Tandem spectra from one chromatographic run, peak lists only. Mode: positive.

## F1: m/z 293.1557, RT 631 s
143.117 [9]
159.976 [4]
177.102 [13]
188.982 [9]
189.087 [5]
205.048 [11]
205.095 [100]
259.199 [5]
275.153 [6]

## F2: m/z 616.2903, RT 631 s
171.076 [11]
188.102 [6]
256.160 [9]
284.160 [24]
373.207 [100]
414.163 [9]
499.247 [15]
527.245 [37]
598.269 [9]
616.293 [25]

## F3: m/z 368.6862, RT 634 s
70.066 [79]
127.087 [74]
129.102 [79]
155.080 [60]
171.074 [60]
187.107 [100]
244.131 [72]
324.164 [73]
329.189 [63]
342.161 [75]

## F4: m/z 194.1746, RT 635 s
134.060 [22]
135.045 [6]
149.120 [4]
152.072 [100]
152.971 [4]
159.080 [6]
175.916 [5]
175.970 [4]
176.069 [8]
177.109 [14]

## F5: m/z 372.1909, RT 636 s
73.048 [6]
266.999 [17]
267.999 [41]
282.054 [4]
356.070 [100]

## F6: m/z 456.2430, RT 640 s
155.083 [7]
173.093 [10]
270.144 [100]
286.140 [26]

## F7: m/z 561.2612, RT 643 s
143.113 [67]
213.091 [56]
254.112 [61]
337.656 [53]
464.212 [96]
485.263 [70]
485.293 [56]
495.258 [43]
501.218 [100]
513.256 [43]

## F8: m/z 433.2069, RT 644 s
70.068 [55]
145.055 [34]
187.110 [100]
268.101 [41]
268.127 [32]
327.044 [31]
355.169 [69]
357.177 [48]
361.166 [87]
412.201 [40]

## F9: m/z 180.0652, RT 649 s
94.067 [9]
121.064 [100]
136.074 [4]
138.092 [34]
162.055 [6]
180.066 [100]

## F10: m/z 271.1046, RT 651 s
181.035 [11]
183.048 [18]
183.083 [4]
185.119 [9]
188.981 [3]
197.022 [4]
225.130 [13]
229.091 [21]
229.214 [20]
271.105 [100]

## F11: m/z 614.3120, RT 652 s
155.080 [22]
284.118 [18]
284.135 [17]
302.134 [100]
313.185 [19]
355.201 [16]
359.157 [78]
458.223 [78]
511.235 [17]
614.313 [44]

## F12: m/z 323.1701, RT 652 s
69.036 [6]
83.051 [5]
87.043 [10]
111.042 [6]
129.051 [7]
133.088 [10]
155.073 [13]
279.141 [25]
305.090 [9]
323.168 [100]

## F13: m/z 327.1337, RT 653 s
174.989 [5]
201.102 [62]
250.998 [7]
268.072 [4]
269.078 [5]
281.051 [3]
281.087 [6]
286.060 [12]
307.135 [5]
327.131 [100]

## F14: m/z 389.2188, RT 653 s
185.127 [100]
205.096 [51]
207.029 [24]
223.071 [17]
227.141 [34]
281.052 [32]
331.088 [14]
343.082 [19]
356.069 [52]
389.219 [23]

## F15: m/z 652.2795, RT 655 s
70.066 [37]
284.059 [61]
357.170 [78]
496.229 [47]
567.544 [57]
585.244 [72]
593.912 [56]
599.899 [76]
599.922 [62]
600.244 [100]

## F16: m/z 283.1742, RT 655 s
89.062 [42]
133.087 [60]
177.113 [28]
195.125 [7]
221.139 [3]
239.152 [8]
283.178 [100]

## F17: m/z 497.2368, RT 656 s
155.085 [35]
215.140 [100]
261.122 [76]
272.165 [48]
283.103 [36]
339.165 [31]
436.225 [39]
451.166 [36]
451.232 [47]
479.223 [38]

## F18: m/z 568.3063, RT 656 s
226.125 [33]
283.147 [41]
341.178 [42]
396.218 [23]
398.188 [63]
398.210 [50]
425.252 [56]
453.245 [69]
550.312 [35]
568.309 [100]

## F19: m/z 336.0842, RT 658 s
185.960 [12]
201.023 [5]
213.956 [6]
243.968 [7]
248.034 [7]
263.061 [14]
292.062 [10]
293.069 [15]
308.109 [10]
336.088 [100]

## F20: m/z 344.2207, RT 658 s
115.077 [11]
185.129 [22]
236.058 [8]
241.996 [27]
280.037 [13]
282.071 [4]
283.172 [100]
284.086 [13]
298.058 [48]

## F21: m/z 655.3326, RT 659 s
155.079 [4]
260.121 [15]
357.176 [100]
368.226 [12]
396.221 [10]
414.196 [37]
485.238 [27]
637.336 [5]
655.341 [56]

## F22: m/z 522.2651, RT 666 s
261.124 [80]
262.126 [69]
282.047 [13]
326.054 [15]
398.277 [27]
414.200 [100]
418.043 [18]
476.170 [48]
476.196 [18]
504.182 [14]

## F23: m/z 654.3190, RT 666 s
70.065 [33]
155.079 [27]
159.075 [29]
244.133 [100]
301.149 [26]
414.191 [30]
414.207 [40]
511.241 [33]
640.305 [32]
654.317 [27]

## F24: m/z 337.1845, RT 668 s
143.118 [31]
171.071 [19]
186.967 [30]
216.978 [56]
220.975 [20]
243.122 [24]
249.122 [100]
291.046 [23]
291.109 [23]
337.186 [26]

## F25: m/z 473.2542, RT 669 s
145.050 [6]
163.060 [14]
227.132 [9]
327.054 [4]
455.222 [100]
456.214 [10]

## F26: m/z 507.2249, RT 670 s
207.023 [36]
227.141 [100]
263.085 [38]
279.134 [31]
331.076 [34]
331.122 [32]
395.134 [37]
469.357 [37]
489.185 [57]
489.209 [30]

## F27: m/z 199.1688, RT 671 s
69.071 [25]
71.052 [8]
83.083 [6]
111.039 [10]
111.117 [100]
136.114 [13]
140.963 [7]
153.134 [8]
171.094 [7]
199.167 [61]

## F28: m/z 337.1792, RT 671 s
106.048 [5]
143.119 [10]
145.057 [7]
171.074 [6]
171.113 [7]
249.122 [100]
270.146 [16]
291.113 [9]
291.130 [7]
296.115 [5]

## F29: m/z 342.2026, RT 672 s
142.158 [100]
296.116 [13]
324.184 [9]
342.201 [12]

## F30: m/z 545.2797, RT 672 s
177.104 [16]
302.175 [11]
319.036 [7]
357.146 [7]
372.226 [10]
442.727 [34]
443.228 [100]
443.729 [19]
527.195 [11]
528.316 [15]

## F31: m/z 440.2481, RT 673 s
155.082 [31]
173.090 [23]
240.166 [16]
250.155 [7]
250.169 [6]
268.166 [31]
297.201 [11]
325.186 [41]
422.251 [7]
440.246 [100]

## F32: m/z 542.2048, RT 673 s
450.115 [41]
463.124 [8]
506.181 [100]
524.184 [10]
524.206 [6]

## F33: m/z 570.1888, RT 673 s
269.995 [10]
326.056 [22]
344.064 [6]
450.119 [36]
463.121 [11]
463.178 [5]
506.182 [100]
524.205 [6]
552.203 [14]
552.242 [5]

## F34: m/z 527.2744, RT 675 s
171.075 [9]
173.091 [6]
286.140 [100]
376.270 [6]
376.769 [6]
412.224 [5]
476.822 [4]
477.320 [14]

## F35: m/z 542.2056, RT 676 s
450.120 [41]
463.124 [10]
506.181 [100]
524.196 [15]

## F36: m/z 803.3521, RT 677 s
211.108 [62]
388.174 [70]
409.175 [50]
436.169 [100]
437.174 [82]
437.194 [59]
513.177 [72]
669.291 [64]
675.294 [69]
790.372 [50]

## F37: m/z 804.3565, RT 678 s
155.080 [15]
203.102 [59]
260.122 [19]
429.163 [24]
486.188 [16]
622.289 [15]
687.284 [15]
688.280 [73]
689.277 [19]
768.530 [100]

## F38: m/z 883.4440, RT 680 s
242.114 [12]
313.185 [17]
341.180 [30]
454.267 [12]
541.260 [24]
584.301 [70]
612.320 [10]
640.326 [71]
697.347 [30]
883.452 [100]

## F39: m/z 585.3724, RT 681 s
202.108 [3]
227.138 [14]
265.087 [4]
359.179 [14]
359.682 [4]
473.206 [9]
485.359 [4]
491.214 [16]
492.220 [3]
585.373 [100]

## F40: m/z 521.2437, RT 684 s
277.107 [4]
279.136 [8]
281.054 [8]
283.051 [11]
295.116 [100]
313.124 [4]
457.232 [39]
475.245 [26]
475.270 [4]
521.249 [12]

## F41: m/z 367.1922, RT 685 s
87.045 [8]
133.086 [10]
155.070 [8]
223.986 [7]
282.033 [6]
305.159 [6]
323.177 [7]
326.060 [57]
326.088 [21]
367.196 [100]

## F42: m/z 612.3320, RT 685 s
272.161 [13]
339.205 [12]
367.199 [18]
442.230 [100]

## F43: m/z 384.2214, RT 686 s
133.087 [6]
227.142 [5]
282.027 [9]
296.087 [5]
296.119 [19]
323.161 [5]
326.059 [100]
326.089 [13]
343.099 [6]
367.194 [95]

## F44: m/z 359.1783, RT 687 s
181.131 [10]
200.137 [10]
227.138 [100]
229.216 [15]
246.112 [12]
265.083 [49]
271.258 [30]
271.272 [21]
311.115 [9]
317.143 [18]

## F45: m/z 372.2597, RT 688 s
73.049 [6]
133.086 [12]
177.113 [6]
266.996 [15]
267.012 [6]
267.999 [48]
326.055 [27]
327.201 [72]
356.071 [100]
372.261 [28]

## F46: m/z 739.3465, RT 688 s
286.132 [15]
383.191 [100]
426.230 [15]
436.174 [14]
440.213 [46]
642.307 [15]
650.340 [13]
675.294 [14]
675.746 [15]
675.791 [28]

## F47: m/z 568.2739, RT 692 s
70.067 [51]
189.083 [50]
246.132 [58]
268.127 [48]
286.140 [100]
493.224 [72]
511.243 [47]
525.248 [55]
553.260 [94]
554.286 [68]

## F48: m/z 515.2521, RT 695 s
129.101 [9]
143.074 [6]
155.077 [7]
347.080 [7]
352.177 [26]
401.682 [7]
437.206 [100]
437.230 [8]
437.705 [39]
479.733 [6]

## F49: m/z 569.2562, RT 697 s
227.106 [100]
266.106 [38]
270.142 [35]
284.124 [73]
383.202 [36]
395.143 [83]
395.157 [64]
401.206 [74]
452.174 [100]
531.358 [28]

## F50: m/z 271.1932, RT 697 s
123.112 [25]
183.038 [29]
183.115 [20]
202.101 [31]
203.119 [15]
207.104 [16]
221.153 [50]
225.074 [18]
229.097 [37]
271.193 [100]

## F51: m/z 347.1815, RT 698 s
102.092 [20]
152.109 [5]
152.141 [5]
184.170 [5]
188.134 [8]
189.126 [10]
270.172 [100]
301.095 [10]
311.200 [8]
347.179 [72]

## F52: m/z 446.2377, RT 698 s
202.106 [17]
246.137 [14]
284.686 [7]
285.184 [7]
335.228 [7]
341.014 [15]
342.017 [50]
430.080 [11]
430.114 [7]
446.240 [100]

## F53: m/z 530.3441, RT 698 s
170.153 [75]
302.197 [16]
421.294 [20]
421.331 [14]
439.311 [59]
453.330 [28]
454.355 [17]
467.343 [61]
467.363 [12]
530.337 [100]

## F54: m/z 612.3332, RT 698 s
229.156 [19]
238.121 [8]
309.155 [17]
327.174 [13]
366.175 [27]
384.192 [27]
466.264 [14]
484.264 [46]
535.254 [11]
612.341 [100]

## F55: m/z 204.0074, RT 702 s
86.097 [14]
102.950 [11]
132.100 [15]
158.004 [23]
158.118 [100]
158.974 [93]
169.084 [10]
186.117 [21]
187.093 [14]
204.009 [26]

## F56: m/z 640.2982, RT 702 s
318.126 [23]
415.175 [52]
415.197 [19]
481.279 [14]
497.764 [11]
497.779 [13]
509.269 [25]
525.227 [24]
585.251 [100]
586.276 [13]

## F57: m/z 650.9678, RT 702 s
70.067 [15]
268.129 [22]
317.152 [13]
414.194 [30]
438.195 [17]
469.207 [14]
535.259 [41]
558.252 [100]
585.265 [15]
592.270 [19]

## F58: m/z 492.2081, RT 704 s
70.065 [6]
217.140 [5]
263.138 [100]
310.098 [5]
378.172 [9]
492.203 [20]

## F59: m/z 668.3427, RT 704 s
385.266 [24]
440.741 [21]
476.812 [20]
517.356 [28]
517.859 [71]
525.775 [100]
582.297 [19]
612.305 [21]
613.307 [36]
618.398 [27]

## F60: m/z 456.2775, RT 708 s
133.089 [8]
196.098 [29]
243.125 [6]
261.127 [11]
283.101 [10]
314.031 [5]
326.655 [10]
410.018 [14]
411.221 [100]
456.282 [20]

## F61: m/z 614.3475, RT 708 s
189.086 [35]
299.202 [11]
313.187 [38]
324.232 [12]
327.200 [63]
381.255 [20]
398.272 [100]
408.262 [11]
426.271 [81]
599.394 [14]

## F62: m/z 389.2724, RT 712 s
89.060 [8]
133.086 [15]
134.090 [10]
177.111 [9]
178.114 [8]
372.229 [100]

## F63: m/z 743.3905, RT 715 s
299.210 [8]
313.188 [25]
318.129 [100]
324.228 [15]
327.203 [32]
381.248 [14]
398.276 [56]
426.272 [43]
587.300 [9]
743.392 [12]

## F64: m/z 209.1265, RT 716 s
86.097 [5]
125.083 [4]
139.037 [8]
153.136 [13]
166.083 [9]
181.135 [100]
209.127 [59]

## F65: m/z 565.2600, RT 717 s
268.138 [52]
300.115 [47]
379.156 [44]
397.163 [100]
408.183 [41]
436.199 [29]
454.720 [29]
501.231 [31]
525.263 [42]
529.221 [42]

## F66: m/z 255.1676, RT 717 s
112.109 [7]
181.170 [15]
191.102 [6]
209.164 [11]
227.081 [7]
227.175 [100]
237.082 [10]
237.121 [4]
237.173 [7]
255.170 [48]

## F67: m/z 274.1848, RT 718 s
156.119 [6]
202.108 [25]
228.014 [15]
229.113 [15]
246.145 [8]
274.187 [100]

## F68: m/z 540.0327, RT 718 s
184.169 [20]
202.111 [39]
284.687 [19]
334.724 [23]
375.767 [30]
453.168 [23]
467.342 [24]
476.316 [41]
485.288 [36]
540.029 [100]

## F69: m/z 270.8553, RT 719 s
81.070 [14]
102.095 [15]
123.116 [46]
143.094 [26]
145.049 [20]
184.134 [20]
193.140 [37]
202.108 [100]
243.146 [19]
245.151 [22]

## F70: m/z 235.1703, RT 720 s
147.107 [4]
147.119 [4]
175.144 [4]
179.106 [8]
188.979 [9]
189.159 [9]
189.979 [14]
217.188 [18]
217.200 [30]
235.167 [100]

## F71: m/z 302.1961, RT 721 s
143.121 [3]
162.071 [2]
202.108 [11]
212.092 [2]
266.092 [2]
284.109 [38]
284.157 [2]
302.198 [100]

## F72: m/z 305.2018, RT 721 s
102.090 [38]
143.095 [33]
145.052 [37]
189.132 [41]
193.139 [56]
202.113 [68]
245.148 [64]
265.155 [42]
302.195 [40]
305.203 [100]

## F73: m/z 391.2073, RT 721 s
102.091 [9]
149.021 [16]
314.198 [100]
345.098 [7]

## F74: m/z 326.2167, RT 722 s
87.044 [12]
133.086 [5]
136.060 [3]
159.068 [4]
195.120 [4]
280.039 [5]
281.154 [47]
281.186 [9]
308.063 [5]
326.214 [100]

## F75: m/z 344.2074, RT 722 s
123.115 [3]
130.086 [15]
143.094 [1]
159.064 [1]
176.092 [1]
202.110 [2]
212.161 [1]
216.120 [15]
298.199 [1]
344.207 [100]

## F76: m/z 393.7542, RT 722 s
102.091 [6]
120.057 [33]
123.118 [9]
202.097 [11]
202.108 [5]
234.179 [4]
284.189 [9]
375.767 [19]
385.266 [6]
393.758 [100]

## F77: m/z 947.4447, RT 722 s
189.081 [31]
472.240 [97]
476.219 [33]
537.245 [32]
555.276 [46]
731.331 [38]
741.364 [76]
743.350 [66]
743.384 [48]
759.376 [100]

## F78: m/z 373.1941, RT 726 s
73.048 [5]
211.143 [4]
267.000 [10]
267.999 [7]
268.997 [43]
309.182 [7]
319.165 [5]
355.070 [5]
355.186 [21]
357.068 [100]

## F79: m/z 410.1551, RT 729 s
261.121 [8]
280.097 [100]
299.067 [12]

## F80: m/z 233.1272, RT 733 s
128.950 [14]
140.989 [17]
141.957 [23]
145.992 [12]
169.085 [21]
186.988 [9]
187.000 [11]
187.022 [10]
187.095 [27]
233.130 [100]

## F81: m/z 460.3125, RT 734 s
89.058 [16]
133.084 [61]
177.107 [31]
221.141 [19]
246.158 [10]
283.174 [7]
309.210 [7]
371.230 [24]
415.249 [100]
460.319 [58]

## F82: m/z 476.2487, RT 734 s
123.115 [2]
159.065 [2]
202.113 [1]
216.122 [33]
242.134 [1]
244.118 [3]
262.129 [13]
334.725 [2]
476.249 [100]

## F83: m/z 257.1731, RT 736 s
123.114 [36]
145.125 [30]
158.117 [66]
171.127 [45]
202.108 [86]
208.814 [100]
209.148 [25]
236.833 [51]
239.085 [27]
239.129 [26]

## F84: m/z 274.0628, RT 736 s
81.073 [17]
123.118 [44]
143.094 [36]
145.050 [29]
193.139 [26]
202.109 [100]
227.140 [22]
233.012 [20]
243.149 [25]
245.151 [27]

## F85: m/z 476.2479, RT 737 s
123.116 [3]
216.122 [21]
244.120 [7]
262.130 [27]
272.032 [3]
288.141 [2]
302.043 [5]
344.209 [2]
384.087 [2]
476.248 [100]

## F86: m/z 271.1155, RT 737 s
123.116 [3]
193.142 [3]
202.105 [9]
212.003 [3]
213.044 [3]
225.055 [3]
229.087 [3]
229.222 [4]
230.018 [5]
271.114 [100]

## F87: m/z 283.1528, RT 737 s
86.100 [12]
140.071 [15]
175.086 [11]
190.119 [38]
228.173 [28]
235.106 [100]
265.036 [37]
265.085 [22]
265.140 [24]
283.153 [81]

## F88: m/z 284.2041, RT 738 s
117.089 [8]
123.116 [12]
133.087 [8]
143.096 [7]
161.118 [10]
177.111 [10]
202.107 [44]
243.107 [10]
243.146 [57]
267.180 [100]

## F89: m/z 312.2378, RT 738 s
133.083 [9]
161.116 [6]
177.113 [7]
238.022 [6]
254.173 [23]
266.068 [10]
267.184 [100]
271.029 [23]
271.282 [9]
312.237 [95]

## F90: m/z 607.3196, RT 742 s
213.042 [28]
261.161 [7]
379.103 [15]
397.118 [43]
422.071 [4]
423.063 [8]
492.291 [100]
607.314 [48]

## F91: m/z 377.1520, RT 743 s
216.088 [45]
285.048 [2]
302.191 [2]
317.129 [2]
345.128 [38]
377.156 [100]

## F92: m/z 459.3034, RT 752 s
89.061 [55]
133.086 [100]
177.111 [52]
202.104 [17]
216.119 [22]
221.135 [14]
245.147 [9]
284.188 [13]
284.687 [10]
415.255 [6]

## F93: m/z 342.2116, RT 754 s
87.046 [81]
123.114 [12]
133.089 [13]
197.124 [14]
202.104 [27]
235.146 [13]
243.151 [13]
250.155 [18]
288.865 [15]
325.181 [100]

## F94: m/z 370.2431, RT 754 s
123.114 [52]
133.092 [22]
143.090 [38]
145.046 [39]
184.134 [14]
202.106 [100]
203.114 [19]
239.155 [36]
245.153 [59]
325.204 [30]

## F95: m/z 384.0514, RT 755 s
123.118 [23]
143.094 [33]
145.050 [14]
202.107 [100]
216.123 [22]
245.149 [19]
284.186 [26]
284.685 [25]
285.185 [25]
302.194 [16]

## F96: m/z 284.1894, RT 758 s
81.068 [13]
123.120 [47]
193.142 [29]
202.104 [100]
242.984 [22]
243.153 [55]
245.145 [33]
266.123 [34]
266.194 [23]

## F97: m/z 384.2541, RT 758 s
123.116 [26]
143.093 [29]
184.135 [16]
202.106 [100]
216.123 [18]
245.151 [21]
284.187 [27]
284.685 [39]
285.181 [18]
302.199 [22]

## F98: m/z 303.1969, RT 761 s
123.115 [35]
143.093 [38]
145.049 [27]
202.107 [100]
216.123 [19]
243.149 [17]
245.150 [26]
256.830 [12]
284.190 [18]
303.192 [47]

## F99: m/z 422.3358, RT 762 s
182.191 [61]
211.145 [100]
212.148 [89]

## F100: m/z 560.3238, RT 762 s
89.061 [15]
133.086 [23]
155.070 [14]
177.110 [21]
305.159 [32]
499.291 [10]
525.265 [9]
543.294 [100]
543.327 [20]
560.322 [15]

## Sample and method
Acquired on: TripleTOF 5600
Preparation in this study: Cell-free supernatant lyophilized, extracted with cold acetone, resuspended in water:acetonitrile 95:5. Phenyl-Hexyl nanoLC, TripleTOF 5600+ ESI positive, data-dependent acquisition.
Sample: method: TripleTOF 5600+ positive, Phenyl-Hexyl nanoLC; run type: pooled QC
Title: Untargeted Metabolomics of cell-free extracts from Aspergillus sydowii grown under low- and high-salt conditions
